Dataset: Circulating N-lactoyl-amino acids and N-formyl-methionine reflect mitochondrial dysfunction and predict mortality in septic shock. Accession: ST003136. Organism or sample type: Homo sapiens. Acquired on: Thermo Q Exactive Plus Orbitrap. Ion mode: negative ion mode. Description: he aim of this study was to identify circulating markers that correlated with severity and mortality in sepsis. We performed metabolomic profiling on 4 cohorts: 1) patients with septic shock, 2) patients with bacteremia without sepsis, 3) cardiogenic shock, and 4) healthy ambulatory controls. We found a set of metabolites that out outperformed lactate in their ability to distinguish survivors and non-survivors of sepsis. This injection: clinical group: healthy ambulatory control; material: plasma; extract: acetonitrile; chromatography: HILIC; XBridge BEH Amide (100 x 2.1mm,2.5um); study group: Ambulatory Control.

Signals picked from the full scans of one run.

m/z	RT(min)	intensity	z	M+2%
117.052	2.83	9.0e4	-	-
313.025	2.83	5.9e4	-	-
155.007	2.83	4.5e4	-	-
163.061	2.83	4.4e4	-	-
196.048	2.83	4.1e4	-	-
281.089	2.83	3.2e4	-	-
346.224	2.83	2.9e4	-	-
73.041	2.83	2.7e4	-	-
172.022	2.85	2.4e5	-	-
146.966	2.85	1.4e5	-	-
497.178	2.85	7.7e4	-	-
215.990	2.85	6.1e4	-	-
349.242	2.85	5.8e4	-	-
110.036	2.85	3.8e4	-	-
230.064	2.85	3.3e4	-	-
103.957	2.85	3.2e4	-	-
337.004	2.85	2.7e4	-	-
352.101	2.87	1.2e5	-	-
501.174	2.87	9.9e4	1	-
436.136	2.87	8.5e4	-	-
374.083	2.87	6.1e4	-	-
239.113	2.87	4.2e4	-	-
201.036	2.87	3.3e4	-	-
102.038	2.87	3.2e4	-	-
538.254	2.87	3.0e4	-	-
281.124	2.87	3.0e4	-	-
261.074	2.89	6.5e5	1	-
319.033	2.89	1.7e5	1	-
349.091	2.89	1.5e5	-	-
440.133	2.89	1.1e5	1	-
545.138	2.89	1.0e5	-	-
324.070	2.89	9.6e4	-	-
371.072	2.89	9.1e4	-	-
291.059	2.89	6.3e4	-	-
462.115	2.89	5.7e4	-	-
379.091	2.89	5.4e4	-	-
277.976	2.89	4.4e4	-	-
346.052	2.89	4.4e4	-	-
339.018	2.89	3.9e4	-	-
227.054	2.89	3.8e4	-	-
217.089	2.89	3.3e4	-	-
561.112	2.89	2.9e4	-	-
368.074	2.89	2.9e4	-	-
263.029	2.91	1.8e5	-	-
523.156	2.91	1.2e5	1	-
288.049	2.91	7.6e4	-	-
107.050	2.91	7.4e4	-	-
119.068	2.91	6.2e4	-	-
239.076	2.91	5.6e4	-	-
300.040	2.91	5.0e4	-	-
262.033	2.91	4.6e4	-	-
135.065	2.91	3.4e4	-	-
125.024	2.94	1.7e5	-	-
89.991	2.94	6.4e4	-	-
86.982	2.94	5.9e4	-	-
238.971	2.94	5.2e4	-	-
71.050	2.94	4.9e4	-	-
356.099	2.94	3.9e4	-	-
178.041	2.94	3.4e4	-	-
177.972	2.94	3.2e4	-	-
500.281	2.96	1.4e5	1	-
277.048	2.96	8.4e4	-	-
117.052	2.96	6.2e4	-	-
137.024	2.96	5.3e4	-	-
243.171	2.96	5.3e4	-	-
190.965	2.96	3.8e4	-	-
362.119	2.96	3.2e4	-	-
546.142	2.96	3.2e4	-	-
357.109	2.96	3.1e4	-	-
186.041	2.96	2.8e4	-	-
151.061	2.98	7.9e5	1	-
133.051	2.98	6.2e5	1	-
73.030	2.98	5.7e5	-	-
113.024	2.98	2.4e5	-	-
154.000	2.98	2.4e5	-	-
149.082	2.98	1.6e5	-	-
137.036	2.98	1.2e5	-	-
284.089	2.98	6.4e4	-	-
240.025	2.98	5.1e4	-	-
239.217	2.98	4.7e4	-	-
118.005	2.98	3.3e4	-	-
131.071	3.00	7.5e5	1	-
217.108	3.00	4.1e5	1	-
200.033	3.00	2.6e5	-	-
343.077	3.00	2.0e5	-	-
301.067	3.00	7.8e4	-	-
91.040	3.00	7.5e4	-	-
359.051	3.00	5.3e4	-	-
191.010	3.00	5.3e4	-	-
383.070	3.00	5.0e4	-	-
129.014	3.00	4.1e4	-	-
257.991	3.00	3.5e4	-	-
359.026	3.00	3.3e4	-	-
162.960	3.00	2.8e4	-	-
317.066	3.00	2.7e4	-	-
147.066	3.02	4.2e5	-	-
321.095	3.02	1.7e5	-	-
367.039	3.02	5.3e4	-	-
145.051	3.02	5.2e4	-	-
159.103	3.02	4.0e4	-	-
124.002	3.04	2.7e5	-	-
120.057	3.04	4.1e4	-	-
183.987	3.04	3.3e4	-	-
150.056	3.04	2.9e4	-	-
177.040	3.06	2.2e5	-	-
260.054	3.06	8.9e4	-	-
344.081	3.06	3.9e4	-	-
453.102	3.06	3.7e4	-	-
393.054	3.06	3.4e4	-	-
181.009	3.08	1.2e5	-	-
213.002	3.08	1.1e5	-	-
275.997	3.08	9.5e4	-	-
213.997	3.08	4.2e4	-	-
405.028	3.08	3.7e4	-	-
392.060	3.08	3.0e4	-	-
475.084	3.08	2.7e4	-	-
122.968	3.08	2.7e4	-	-
216.033	3.08	2.6e4	-	-
236.010	3.11	2.0e5	-	-
143.071	3.11	1.2e5	-	-
141.092	3.11	6.9e4	-	-
221.067	3.11	6.1e4	-	-
335.007	3.11	4.6e4	-	-
127.004	3.11	4.4e4	-	-
153.067	3.11	4.3e4	-	-
135.012	3.11	3.9e4	-	-
306.058	3.13	5.5e5	1	-
297.051	3.13	3.8e5	1	30
136.891	3.13	2.5e5	-	-
422.121	3.13	2.3e5	-	-
192.990	3.13	1.7e5	-	-
483.162	3.13	1.4e5	-	-
191.083	3.13	1.3e5	-	-
125.900	3.13	8.8e4	-	-
238.007	3.13	7.1e4	-	-
231.077	3.13	7.0e4	-	-
74.962	3.13	6.6e4	-	-
321.030	3.13	5.9e4	-	-
186.978	3.13	5.4e4	-	-
194.987	3.13	5.3e4	-	-
156.966	3.13	4.9e4	-	-
245.129	3.13	3.5e4	-	-
435.089	3.15	5.0e5	1	-
119.947	3.15	2.0e5	-	-
152.939	3.15	7.9e4	-	-
121.944	3.15	6.8e4	-	-
286.068	3.15	5.4e4	-	-
324.986	3.15	4.4e4	-	-
239.009	3.15	3.7e4	-	-
303.083	3.17	2.7e5	1	-
186.056	3.17	2.7e5	-	-
147.030	3.17	2.6e5	-	-
252.946	3.17	2.3e5	-	-
197.808	3.17	2.3e5	-	-
383.047	3.17	2.0e5	-	-
581.241	3.17	2.0e5	1	-
142.066	3.17	1.2e5	-	-
199.805	3.17	1.1e5	-	-
191.108	3.17	8.8e4	-	-
304.897	3.17	6.7e4	-	-
132.020	3.17	5.3e4	-	-
202.072	3.17	5.0e4	-	-
154.881	3.19	4.9e5	-	-
279.052	3.19	4.8e5	-	-
250.949	3.19	3.7e5	-	-
169.834	3.19	3.5e5	-	-
290.919	3.19	3.4e5	-	-
201.027	3.19	2.7e5	-	-
443.075	3.19	2.5e5	-	-
339.050	3.19	2.3e5	-	-
158.871	3.19	2.1e5	-	-
337.040	3.19	2.0e5	-	-
243.077	3.19	1.9e5	-	-
92.026	3.19	1.8e5	-	-
158.021	3.19	1.6e5	-	-
226.816	3.19	1.6e5	-	-
465.249	3.19	1.4e5	-	-
115.015	3.19	1.2e5	-	-
281.106	3.19	1.2e5	-	-
144.045	3.19	1.1e5	-	-
335.079	3.19	1.1e5	-	-
136.028	3.19	1.0e5	-	-
227.104	3.19	8.2e4	-	-
112.896	3.19	8.1e4	-	-
182.032	3.19	8.1e4	-	-
269.151	3.19	7.0e4	-	-
465.100	3.19	6.9e4	-	-
266.923	3.19	5.6e4	-	-
244.059	3.19	5.5e4	-	-
228.966	3.19	5.2e4	-	-
142.015	3.19	4.8e4	-	-
156.878	3.19	4.7e4	-	-
442.142	3.19	4.6e4	-	-
280.037	3.21	6.9e5	-	-
188.035	3.21	6.2e5	1	-
110.899	3.21	3.9e5	-	-
91.030	3.21	2.8e5	-	-
178.042	3.21	2.1e5	-	-
281.023	3.21	1.8e5	-	-
160.868	3.21	1.6e5	-	-
